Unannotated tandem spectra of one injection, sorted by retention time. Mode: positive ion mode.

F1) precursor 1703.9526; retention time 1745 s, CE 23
• 1179.3756 → 94
• 941.9390 → 96
• 889.5623 → 100
• 857.7252 → 88
• 544.1301 → 98
• 414.5627 → 90
• 390.2485 → 86
• 261.4864 → 87
• 171.6860 → 95
• 162.5392 → 86

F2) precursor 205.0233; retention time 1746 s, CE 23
• 205.0232 → 100
• 88.9781 → 14

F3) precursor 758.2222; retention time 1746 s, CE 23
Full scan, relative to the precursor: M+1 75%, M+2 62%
• 503.1065 → 52
• 429.0888 → 61
• 415.0371 → 33
• 359.0282 → 35
• 355.0703 → 41
• 299.0614 → 100
• 281.0507 → 33
• 239.0942 → 19
• 225.0433 → 12
• 221.0851 → 19

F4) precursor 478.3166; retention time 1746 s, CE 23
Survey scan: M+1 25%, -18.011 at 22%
• 369.2119 → 87
• 169.0006 → 100
• 160.8112 → 84
• 146.0573 → 81
• 65.9119 → 84
• 63.9576 → 84
• 51.9743 → 92

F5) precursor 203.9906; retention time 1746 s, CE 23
• 203.9907 → 100
• 187.1954 → 14
• 100.0932 → 14
• 88.9318 → 14
• 53.9458 → 14

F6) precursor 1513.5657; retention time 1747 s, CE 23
• 784.0107 → 94
• 581.8486 → 87
• 323.3343 → 90
• 206.8664 → 84
• 203.0706 → 90
• 151.3141 → 100

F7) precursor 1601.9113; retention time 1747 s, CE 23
• 998.3816 → 85
• 733.9374 → 88
• 706.0865 → 94
• 604.8347 → 96
• 584.7424 → 100
• 286.0327 → 91
• 188.4443 → 83
• 150.6669 → 75

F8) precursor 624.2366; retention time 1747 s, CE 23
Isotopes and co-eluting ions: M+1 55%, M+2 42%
• 138.0278 → 100
• 133.3597 → 84
• 115.7168 → 99
• 109.5647 → 93
• 98.4215 → 90

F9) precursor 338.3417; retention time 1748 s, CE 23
• 338.3414 → 100
• 238.8972 → 36
• 193.9035 → 36
• 146.9928 → 37
• 130.0194 → 34
• 107.0698 → 34
• 53.9820 → 41

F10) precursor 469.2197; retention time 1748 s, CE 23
• 469.2185 → 100
• 453.6780 → 24
• 261.8763 → 27
• 219.9910 → 23
• 156.1505 → 23
• 148.8992 → 25
• 95.0609 → 23
• 50.0013 → 22

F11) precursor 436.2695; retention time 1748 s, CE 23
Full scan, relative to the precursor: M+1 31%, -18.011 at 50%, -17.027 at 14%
• 245.4304 → 92
• 190.4744 → 94
• 185.0339 → 99
• 83.0916 → 84
• 70.2393 → 100
• 53.3951 → 86
• 51.8829 → 92

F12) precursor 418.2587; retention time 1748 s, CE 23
• 295.1680 → 92
• 259.9825 → 100
• 225.8652 → 93
• 106.1085 → 86

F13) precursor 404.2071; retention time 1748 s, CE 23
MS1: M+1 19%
• 254.4386 → 85
• 210.1402 → 98
• 208.5505 → 81
• 152.7562 → 100
• 111.7645 → 99
• 104.0846 → 90
• 72.7844 → 86
• 70.8792 → 84
• 67.1200 → 86
• 56.2194 → 90

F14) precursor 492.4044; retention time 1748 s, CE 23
• 232.4942 → 94
• 216.3386 → 100
• 148.5128 → 81
• 132.3611 → 85
• 91.9662 → 95
• 83.7002 → 94
• 60.9047 → 85
• 59.9898 → 93
• 59.3577 → 93
• 52.4719 → 83

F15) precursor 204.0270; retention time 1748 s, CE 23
• 204.0268 → 100
• 163.9164 → 16
• 119.9165 → 15

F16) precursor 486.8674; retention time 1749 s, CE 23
• 416.7054 → 84
• 360.3781 → 100
• 111.0329 → 75
• 80.0776 → 79
• 76.9431 → 99

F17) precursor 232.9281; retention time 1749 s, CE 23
• 119.3347 → 83
• 105.0607 → 86
• 96.7096 → 92
• 88.1723 → 86
• 68.3129 → 100

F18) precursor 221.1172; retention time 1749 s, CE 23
• 221.1172 → 100
• 197.1574 → 6
• 165.0549 → 9
• 90.9765 → 26

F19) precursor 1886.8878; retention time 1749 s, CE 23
• 1447.9133 → 100
• 1237.2037 → 94
• 498.4449 → 82
• 338.7431 → 91
• 161.4991 → 91
• 151.8986 → 94

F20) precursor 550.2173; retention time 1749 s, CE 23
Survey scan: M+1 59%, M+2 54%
• 190.6366 → 94
• 189.6021 → 100
• 149.3112 → 75
• 146.1391 → 86
• 90.7581 → 89
• 87.6853 → 74
• 58.8611 → 78

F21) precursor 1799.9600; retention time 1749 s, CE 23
• 1381.3849 → 86
• 1017.0605 → 88
• 989.8613 → 91
• 663.6572 → 91
• 558.8749 → 92
• 552.2769 → 100
• 475.9037 → 78
• 364.2157 → 84
• 344.3050 → 95
• 182.0797 → 88

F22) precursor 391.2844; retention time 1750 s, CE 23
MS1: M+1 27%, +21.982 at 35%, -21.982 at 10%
• 278.4567 → 97
• 145.7749 → 84
• 143.6536 → 76
• 139.8034 → 90
• 120.1354 → 74
• 115.7299 → 77
• 108.4308 → 78
• 85.7425 → 93
• 61.9448 → 83
• 60.4372 → 100

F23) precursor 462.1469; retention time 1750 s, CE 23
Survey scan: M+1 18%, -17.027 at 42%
• 339.2264 → 85
• 217.7790 → 91
• 205.0244 → 100
• 103.9529 → 84

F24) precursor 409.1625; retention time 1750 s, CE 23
• 409.1610 → 100
• 239.1638 → 27
• 202.9571 → 29
• 150.9252 → 29
• 79.8978 → 32

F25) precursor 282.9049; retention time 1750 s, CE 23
• 275.7827 → 86
• 260.7270 → 74
• 167.1976 → 85
• 130.9594 → 100
• 98.0952 → 86
• 57.0307 → 82

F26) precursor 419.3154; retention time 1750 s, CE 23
• 374.8624 → 91
• 334.2988 → 100
• 217.7822 → 86
• 183.2247 → 74

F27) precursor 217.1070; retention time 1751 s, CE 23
• 217.1068 → 100
• 163.0817 → 25
• 109.1081 → 26
• 48.9108 → 25

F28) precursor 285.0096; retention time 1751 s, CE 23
• 114.7842 → 82
• 112.4568 → 87
• 95.7897 → 100
• 92.0478 → 93
• 84.5161 → 95
• 53.1905 → 89
• 50.1845 → 83

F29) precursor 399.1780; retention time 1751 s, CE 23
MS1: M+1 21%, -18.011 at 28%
• 399.1776 → 100
• 157.2040 → 2
• 111.1055 → 2
• 70.0067 → 2

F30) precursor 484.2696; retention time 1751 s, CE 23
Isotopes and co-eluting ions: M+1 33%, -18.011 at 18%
• 484.2705 → 100
• 451.1284 → 91
• 128.3399 → 88
• 105.9780 → 84
• 81.7372 → 89
• 63.3217 → 92
• 61.4864 → 81
• 58.6626 → 82
• 51.7787 → 83

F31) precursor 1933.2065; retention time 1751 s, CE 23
• 1621.4749 → 100
• 819.1249 → 84
• 697.0756 → 99
• 587.1959 → 79
• 533.5921 → 87
• 367.3954 → 69
• 235.9243 → 86

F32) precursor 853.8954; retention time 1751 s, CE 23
• 362.6588 → 87
• 281.2685 → 86
• 262.8474 → 74
• 243.7357 → 78
• 226.7542 → 84
• 168.8553 → 86
• 133.1036 → 88
• 118.0360 → 100

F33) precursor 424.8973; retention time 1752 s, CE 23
• 280.8282 → 72
• 238.1341 → 74
• 158.2103 → 83
• 152.3896 → 100
• 116.2660 → 71
• 101.8030 → 76
• 59.3611 → 74
• 56.8123 → 75

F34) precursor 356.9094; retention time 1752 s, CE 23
• 287.0082 → 96
• 278.0612 → 100
• 220.8548 → 87
• 85.9329 → 83
• 73.0468 → 94

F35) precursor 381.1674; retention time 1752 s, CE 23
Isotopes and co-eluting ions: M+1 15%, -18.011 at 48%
• 381.1670 → 100
• 374.3756 → 6
• 355.1897 → 7
• 333.9506 → 7
• 309.1147 → 7
• 146.1368 → 7
• 90.0566 → 6
• 88.0872 → 8
• 58.9865 → 6
• 55.9858 → 7

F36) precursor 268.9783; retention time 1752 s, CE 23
• 259.3594 → 71
• 187.6358 → 82
• 156.5351 → 73
• 147.7745 → 80
• 106.8663 → 77
• 101.5399 → 83
• 91.6042 → 76
• 74.0685 → 100
• 64.3805 → 86

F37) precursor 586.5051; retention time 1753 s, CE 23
• 368.0632 → 78
• 264.0518 → 80
• 180.0856 → 100
• 140.1276 → 82
• 123.0916 → 78
• 113.0054 → 85

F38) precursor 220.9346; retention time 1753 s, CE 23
• 188.1387 → 14
• 165.0542 → 14
• 128.9576 → 14
• 115.0674 → 14
• 105.0332 → 12
• 101.0426 → 13
• 90.9766 → 100
• 61.0767 → 12

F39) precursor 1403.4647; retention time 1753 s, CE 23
• 639.7684 → 98
• 490.5998 → 100
• 470.7837 → 88
• 357.8522 → 90
• 353.7119 → 100

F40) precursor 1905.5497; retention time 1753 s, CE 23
• 1450.3162 → 96
• 1120.4962 → 100
• 718.1396 → 92
• 608.8209 → 94
• 558.3502 → 97
• 553.4722 → 87
• 288.6808 → 100
• 275.8373 → 89
• 162.9605 → 85
• 152.1058 → 89

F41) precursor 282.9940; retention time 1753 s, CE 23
• 243.6715 → 84
• 203.6271 → 83
• 202.3283 → 87
• 155.4056 → 80
• 103.9497 → 81
• 97.2956 → 100
• 87.6290 → 94
• 69.9108 → 77
• 64.3820 → 83
• 50.8428 → 82

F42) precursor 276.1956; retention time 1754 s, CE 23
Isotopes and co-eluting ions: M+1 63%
• 276.1956 → 100
• 203.1871 → 60
• 106.0442 → 58
• 87.9723 → 57
• 67.9183 → 64

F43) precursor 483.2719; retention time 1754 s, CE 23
• 483.2706 → 100
• 442.0172 → 23
• 366.0584 → 19
• 361.9796 → 21
• 103.9019 → 23
• 74.9130 → 19

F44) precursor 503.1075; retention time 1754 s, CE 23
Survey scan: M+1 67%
• 415.0376 → 64
• 299.0606 → 100
• 281.0496 → 21
• 223.0965 → 19
• 153.1179 → 21

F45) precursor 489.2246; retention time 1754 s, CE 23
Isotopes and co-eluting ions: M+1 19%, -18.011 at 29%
• 489.2244 → 100
• 319.8531 → 7
• 299.7629 → 6
• 262.3052 → 6
• 203.0854 → 34
• 114.0565 → 7

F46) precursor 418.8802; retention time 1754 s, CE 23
• 411.9961 → 99
• 352.3728 → 98
• 265.2435 → 100
• 104.0432 → 98

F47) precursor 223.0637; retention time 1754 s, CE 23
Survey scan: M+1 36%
• 223.0632 → 100
• 196.8852 → 22
• 173.1161 → 17
• 122.0915 → 19
• 113.8791 → 16
• 79.9592 → 18
• 77.0410 → 17

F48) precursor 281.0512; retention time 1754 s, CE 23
• 281.0511 → 100
• 162.0095 → 33
• 144.1812 → 31
• 126.0992 → 34
• 91.1196 → 32
• 79.0484 → 30

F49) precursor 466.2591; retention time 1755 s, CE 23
• 407.7458 → 89
• 332.3013 → 85
• 322.9541 → 95
• 287.1787 → 91
• 243.9189 → 80
• 168.8941 → 79
• 157.9032 → 95
• 142.0595 → 75
• 109.9130 → 100

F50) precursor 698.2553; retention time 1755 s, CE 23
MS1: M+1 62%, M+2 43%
• 369.1214 → 76
• 299.0602 → 39
• 295.1033 → 82
• 272.9314 → 35
• 239.0949 → 100
• 221.0843 → 52
• 215.1189 → 32
• 210.0593 → 37
• 189.9127 → 37

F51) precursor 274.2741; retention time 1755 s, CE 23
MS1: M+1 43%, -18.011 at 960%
• 274.2741 → 100
• 193.4650 → 9
• 153.1030 → 9
• 143.6256 → 9
• 88.1287 → 8
• 66.5856 → 9
• 61.5639 → 9
• 51.9092 → 9

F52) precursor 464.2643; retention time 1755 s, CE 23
• 322.6407 → 95
• 309.9366 → 95
• 206.8058 → 100
• 200.7491 → 87
• 155.7163 → 90
• 144.2984 → 89
• 129.7517 → 88
• 73.5211 → 92
• 51.2701 → 91

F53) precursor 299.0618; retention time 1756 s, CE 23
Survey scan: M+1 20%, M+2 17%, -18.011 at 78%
• 299.0616 → 100
• 251.7911 → 47
• 105.9015 → 48
• 93.0351 → 51
• 81.0462 → 53
• 71.0331 → 54
• 67.0678 → 58
• 50.9636 → 52

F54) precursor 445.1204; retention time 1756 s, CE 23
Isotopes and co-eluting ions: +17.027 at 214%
• 430.1509 → 39
• 426.3265 → 42
• 359.0284 → 100
• 315.9741 → 38
• 190.9983 → 41
• 188.1948 → 42
• 167.0548 → 40
• 146.1061 → 44
• 105.9046 → 38
• 65.9201 → 38

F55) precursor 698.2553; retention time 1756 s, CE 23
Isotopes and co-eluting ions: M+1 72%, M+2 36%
• 660.1428 → 96
• 327.7992 → 100
• 277.1328 → 78
• 200.1135 → 85
• 102.0663 → 88
• 88.9782 → 93

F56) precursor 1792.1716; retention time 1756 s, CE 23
• 1276.8468 → 86
• 1275.6167 → 83
• 785.5964 → 78
• 642.9084 → 93
• 478.8968 → 100
• 445.5679 → 78
• 276.4713 → 82
• 243.6126 → 80
• 208.3753 → 88

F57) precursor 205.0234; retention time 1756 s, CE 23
• 205.0233 → 100
• 88.9783 → 12
• 58.0728 → 11

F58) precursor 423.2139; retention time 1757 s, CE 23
• 423.2136 → 100
• 394.8358 → 12
• 251.7342 → 13
• 54.9542 → 13

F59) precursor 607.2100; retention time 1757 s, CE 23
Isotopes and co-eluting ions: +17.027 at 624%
• 514.9429 → 100
• 298.8959 → 87
• 237.0992 → 85

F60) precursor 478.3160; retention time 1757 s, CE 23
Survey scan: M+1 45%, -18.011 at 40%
• 447.7766 → 92
• 208.0292 → 100
• 154.1301 → 89
• 127.9554 → 88
• 93.0178 → 97

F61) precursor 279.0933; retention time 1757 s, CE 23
• 279.0934 → 100
• 263.0932 → 16
• 195.8937 → 17
• 185.9300 → 17
• 156.0262 → 18
• 147.9635 → 16
• 99.9411 → 17

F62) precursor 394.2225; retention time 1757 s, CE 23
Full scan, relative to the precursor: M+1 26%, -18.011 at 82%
• 131.0876 → 91
• 100.0835 → 98
• 67.9458 → 100

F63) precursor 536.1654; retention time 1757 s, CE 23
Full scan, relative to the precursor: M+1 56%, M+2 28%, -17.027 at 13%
• 503.1086 → 27
• 415.0368 → 41
• 299.0620 → 100
• 281.0508 → 21
• 73.0706 → 17

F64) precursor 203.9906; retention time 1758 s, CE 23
• 203.9908 → 100
• 194.0029 → 16
• 182.1447 → 17
• 158.0952 → 14
• 88.9782 → 25
• 64.9275 → 13

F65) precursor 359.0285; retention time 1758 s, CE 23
• 306.1447 → 86
• 298.2732 → 88
• 269.0035 → 100
• 144.0264 → 84
• 94.9240 → 85

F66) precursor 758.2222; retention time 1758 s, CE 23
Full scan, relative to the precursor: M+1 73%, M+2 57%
• 503.1072 → 42
• 429.0884 → 54
• 415.0366 → 32
• 359.0289 → 31
• 355.0698 → 35
• 299.0617 → 100
• 281.0510 → 29
• 239.0952 → 14
• 221.0842 → 16
• 149.0452 → 12

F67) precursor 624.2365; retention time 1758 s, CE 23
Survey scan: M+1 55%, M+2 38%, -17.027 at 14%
• 544.4762 → 21
• 522.8398 → 24
• 519.3678 → 21
• 458.9074 → 19
• 396.4886 → 19
• 221.0847 → 23
• 203.0853 → 100
• 186.1578 → 20
• 85.0216 → 18

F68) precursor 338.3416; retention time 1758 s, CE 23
• 338.3424 → 100
• 115.9962 → 27
• 113.0848 → 30
• 60.8932 → 29

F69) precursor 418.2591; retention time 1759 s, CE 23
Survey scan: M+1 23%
• 380.7088 → 82
• 344.5729 → 96
• 275.4435 → 91
• 120.2733 → 100
• 115.8061 → 84
• 79.4496 → 84
• 60.5782 → 86
• 59.8719 → 87
• 59.1850 → 82
• 53.8693 → 82

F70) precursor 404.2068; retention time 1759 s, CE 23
• 362.7764 → 85
• 244.9395 → 74
• 228.9368 → 100
• 78.9376 → 83
• 77.9556 → 73

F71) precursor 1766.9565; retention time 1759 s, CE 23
• 1432.3390 → 100
• 813.8300 → 87
• 761.9573 → 96
• 457.9523 → 91

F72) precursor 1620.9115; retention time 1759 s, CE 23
• 1514.7400 → 100
• 641.0266 → 82
• 591.3754 → 85
• 366.5414 → 85
• 346.4788 → 81
• 270.6186 → 78
• 266.4112 → 84

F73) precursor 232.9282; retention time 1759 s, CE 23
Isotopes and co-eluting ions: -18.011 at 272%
• 232.9276 → 100
• 101.8663 → 59
• 88.9781 → 75

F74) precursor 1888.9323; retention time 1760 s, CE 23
• 1179.0858 → 86
• 1116.8878 → 92
• 730.7723 → 100
• 613.2268 → 95
• 540.2777 → 85
• 303.7443 → 87
• 244.0902 → 78
• 241.9033 → 95
• 158.2192 → 86
• 155.0142 → 92

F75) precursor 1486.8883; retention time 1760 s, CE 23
• 414.6200 → 100
• 199.7012 → 83
• 170.6573 → 77
• 166.3311 → 92

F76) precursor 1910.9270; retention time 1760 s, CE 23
• 1742.9753 → 100
• 1324.1644 → 88
• 817.1415 → 75
• 657.7965 → 77
• 652.8373 → 78
• 384.7891 → 78
• 353.0096 → 73
• 220.9001 → 87
• 154.3052 → 72

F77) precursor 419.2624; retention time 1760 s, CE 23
• 350.8931 → 90
• 312.9348 → 87
• 286.9469 → 100
• 281.7036 → 81
• 224.1991 → 89
• 114.8380 → 83
• 57.9403 → 81

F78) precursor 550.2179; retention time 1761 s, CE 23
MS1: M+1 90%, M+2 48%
• 546.9402 → 98
• 272.7345 → 89
• 154.9877 → 93
• 122.0846 → 100
• 66.0319 → 85
• 62.0574 → 94
• 59.9783 → 87

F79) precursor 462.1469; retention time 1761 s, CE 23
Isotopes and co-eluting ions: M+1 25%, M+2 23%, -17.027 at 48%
• 187.2614 → 90
• 168.3586 → 89
• 140.1025 → 91
• 80.2660 → 100
• 80.2628 → 80
• 75.9369 → 81
• 59.6442 → 89
• 58.1202 → 85
• 55.8384 → 90
• 54.7388 → 85

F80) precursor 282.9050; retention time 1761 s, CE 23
• 128.9382 → 94
• 98.0626 → 97
• 67.9667 → 100

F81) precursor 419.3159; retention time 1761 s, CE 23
• 357.8925 → 91
• 334.8151 → 95
• 168.0064 → 87
• 58.0408 → 100

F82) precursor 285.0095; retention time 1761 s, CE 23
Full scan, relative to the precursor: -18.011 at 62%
• 227.1227 → 100
• 63.8976 → 92

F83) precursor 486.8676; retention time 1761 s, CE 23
• 321.2542 → 99
• 243.3044 → 100
• 111.8585 → 94
• 60.0649 → 85

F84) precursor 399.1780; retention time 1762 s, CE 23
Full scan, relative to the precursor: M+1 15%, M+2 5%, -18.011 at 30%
• 399.1778 → 100
• 254.6653 → 3
• 208.7026 → 3
• 162.0598 → 3
• 140.6536 → 3
• 110.7924 → 2
• 70.1630 → 3

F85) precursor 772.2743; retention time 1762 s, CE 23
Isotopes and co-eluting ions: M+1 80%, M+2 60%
• 615.1331 → 92
• 501.8245 → 94
• 283.7551 → 82
• 172.9511 → 98
• 145.0291 → 87
• 80.9479 → 100

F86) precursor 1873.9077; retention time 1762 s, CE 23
• 1117.2145 → 100
• 421.4060 → 80
• 401.8352 → 99
• 386.9235 → 74
• 310.8193 → 81
• 239.5510 → 80
• 216.2177 → 80
• 215.6577 → 77
• 214.8219 → 70
• 185.1382 → 67

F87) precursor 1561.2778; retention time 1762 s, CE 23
• 1314.8145 → 98
• 1115.8860 → 99
• 678.5182 → 92
• 631.9470 → 86
• 333.2789 → 80
• 318.5257 → 85
• 304.7963 → 82
• 271.4390 → 81
• 214.3425 → 81
• 208.7696 → 100

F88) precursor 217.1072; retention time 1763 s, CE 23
• 217.1068 → 100
• 155.0708 → 33
• 86.9516 → 18

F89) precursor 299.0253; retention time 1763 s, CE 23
• 104.8716 → 100
• 100.9298 → 86
• 57.9974 → 91

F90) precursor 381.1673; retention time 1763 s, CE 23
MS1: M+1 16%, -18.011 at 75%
• 381.1674 → 100
• 290.6808 → 7
• 221.9965 → 7
• 202.0655 → 13
• 201.1767 → 7
• 145.9274 → 7
• 128.1440 → 8
• 79.9764 → 10

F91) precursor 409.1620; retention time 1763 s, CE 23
• 409.1627 → 100
• 247.2533 → 27
• 238.8248 → 28
• 217.9764 → 28
• 179.9781 → 25
• 76.8914 → 25

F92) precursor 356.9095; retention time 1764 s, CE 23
• 342.8486 → 79
• 335.1711 → 73
• 287.0076 → 94
• 258.9442 → 80
• 241.9605 → 96
• 192.8346 → 89
• 190.2218 → 86
• 146.1646 → 81
• 78.9927 → 80
• 73.0466 → 100

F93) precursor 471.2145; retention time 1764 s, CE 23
• 471.2140 → 100
• 176.5697 → 38
• 161.2696 → 43
• 112.0552 → 40
• 84.7814 → 39
• 79.0686 → 34
• 54.4700 → 33
• 54.3741 → 40
• 53.7438 → 40

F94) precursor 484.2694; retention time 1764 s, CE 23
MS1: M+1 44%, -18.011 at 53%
• 249.8925 → 92
• 214.8707 → 97
• 86.0713 → 100

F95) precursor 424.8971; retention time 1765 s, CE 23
• 415.6353 → 92
• 214.7450 → 100
• 158.3963 → 82
• 157.7495 → 90
• 151.2448 → 80
• 80.9880 → 96
• 80.3528 → 78
• 55.8041 → 83
• 52.4440 → 81
• 50.3233 → 100

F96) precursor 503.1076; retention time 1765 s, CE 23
• 503.1021 → 36
• 415.0375 → 99
• 299.0623 → 100
• 281.0509 → 56
• 179.8097 → 35

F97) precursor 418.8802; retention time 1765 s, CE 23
• 328.2621 → 91
• 203.8499 → 85
• 93.1101 → 83
• 68.9132 → 100
• 61.9943 → 84
• 53.9291 → 77

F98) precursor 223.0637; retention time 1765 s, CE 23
• 223.0638 → 100
• 211.0284 → 15
• 206.9756 → 15
• 100.1064 → 15
• 81.9872 → 15

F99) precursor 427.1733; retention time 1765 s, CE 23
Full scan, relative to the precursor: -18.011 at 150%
• 427.1727 → 100
• 237.0164 → 19
• 225.0051 → 16
• 196.0514 → 16
• 164.8396 → 16

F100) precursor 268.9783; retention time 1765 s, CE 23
• 213.5581 → 100
• 119.7307 → 83
• 103.3327 → 77
• 81.9474 → 77
• 69.8945 → 80

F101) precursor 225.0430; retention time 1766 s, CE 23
• 225.0424 → 100
• 150.8121 → 32
• 138.9189 → 32

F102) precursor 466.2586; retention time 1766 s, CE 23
• 379.9985 → 100
• 318.9156 → 78
• 196.0512 → 87
• 188.0996 → 85
• 63.0854 → 87

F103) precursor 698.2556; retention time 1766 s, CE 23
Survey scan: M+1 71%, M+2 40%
• 369.1217 → 100
• 298.9770 → 57
• 295.1026 → 99
• 239.0957 → 93
• 230.0917 → 64
• 174.8110 → 57

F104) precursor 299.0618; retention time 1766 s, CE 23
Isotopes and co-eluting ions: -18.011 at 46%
• 299.0630 → 100
• 291.2038 → 63
• 266.1556 → 57
• 219.2133 → 64
• 188.0791 → 62
• 95.9292 → 67
• 78.0494 → 59

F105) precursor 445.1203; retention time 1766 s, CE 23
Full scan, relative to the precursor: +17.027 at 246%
• 359.0280 → 100
• 352.2452 → 68
• 274.8105 → 71
• 247.7334 → 74
• 243.8641 → 68
• 135.8372 → 60

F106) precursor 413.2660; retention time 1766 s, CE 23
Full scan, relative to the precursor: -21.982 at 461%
• 413.2673 → 100
• 271.3344 → 21
• 158.1716 → 16
• 135.9165 → 19
• 82.0252 → 19
• 73.8916 → 17

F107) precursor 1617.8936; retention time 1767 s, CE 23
• 1467.8541 → 98
• 600.8046 → 96
• 568.6953 → 100
• 514.7987 → 98
• 268.2067 → 88
• 251.4292 → 92
• 160.6546 → 98
• 155.9709 → 93

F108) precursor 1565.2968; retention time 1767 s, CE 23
• 1302.2517 → 100
• 986.9457 → 92
• 798.0322 → 100
• 787.6501 → 98
• 342.1565 → 90
• 323.5151 → 89
• 234.7558 → 96

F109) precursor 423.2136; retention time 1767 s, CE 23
• 423.2143 → 100
• 183.3521 → 8
• 169.6310 → 9
• 146.2008 → 7
• 100.9632 → 8
• 82.5591 → 7
• 80.1850 → 7
• 72.4021 → 7
• 65.0538 → 7
• 57.6795 → 7

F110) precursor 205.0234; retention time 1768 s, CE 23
• 205.0230 → 100
• 158.1881 → 11
• 88.9782 → 17
• 46.9645 → 9

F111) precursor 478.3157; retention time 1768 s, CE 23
• 385.9926 → 100
• 338.0744 → 82
• 315.0557 → 84
• 123.8702 → 98
• 88.8783 → 85

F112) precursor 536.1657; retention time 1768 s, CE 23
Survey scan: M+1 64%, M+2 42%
• 503.1040 → 26
• 415.0369 → 42
• 327.8951 → 15
• 299.0625 → 100
• 281.0518 → 26
• 271.1598 → 16
• 190.1203 → 15
• 172.9229 → 17
• 111.1184 → 16
• 75.9024 → 14

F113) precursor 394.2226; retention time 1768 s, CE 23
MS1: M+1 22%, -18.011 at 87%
• 239.1503 → 81
• 144.9988 → 100
• 133.8395 → 83
• 99.9310 → 73

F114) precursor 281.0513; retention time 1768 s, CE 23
• 281.0508 → 100
• 275.7386 → 38
• 187.9978 → 41
• 112.0706 → 39
• 84.0095 → 44

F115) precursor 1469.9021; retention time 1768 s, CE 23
• 1180.1014 → 84
• 991.2602 → 88
• 882.6033 → 70
• 739.6111 → 73
• 723.4761 → 78
• 620.3586 → 100
• 388.9003 → 67

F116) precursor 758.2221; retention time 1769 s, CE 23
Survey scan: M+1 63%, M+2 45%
• 503.1068 → 57
• 429.0884 → 53
• 415.0368 → 35
• 359.0284 → 35
• 355.0702 → 33
• 341.0184 → 12
• 299.0618 → 100
• 281.0511 → 38
• 239.0945 → 18
• 225.0433 → 14

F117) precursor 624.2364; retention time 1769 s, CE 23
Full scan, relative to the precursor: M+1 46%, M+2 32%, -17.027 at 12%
• 267.0934 → 75
• 244.1754 → 80
• 239.0952 → 94
• 225.9195 → 79
• 221.0842 → 100

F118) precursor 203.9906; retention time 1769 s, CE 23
• 203.9907 → 100
• 145.9435 → 19
• 125.9687 → 17

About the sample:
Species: Homo sapiens
MS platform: Thermo Orbitrap Exploris 240
Preparation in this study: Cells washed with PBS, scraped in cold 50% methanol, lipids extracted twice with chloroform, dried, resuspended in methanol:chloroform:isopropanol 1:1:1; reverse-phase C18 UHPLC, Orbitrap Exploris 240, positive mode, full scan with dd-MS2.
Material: cultured fibroblast cells
Treatment: mock infection
Time: 72 hours post infection
Strain: HFF-hTERT fibroblasts
Study: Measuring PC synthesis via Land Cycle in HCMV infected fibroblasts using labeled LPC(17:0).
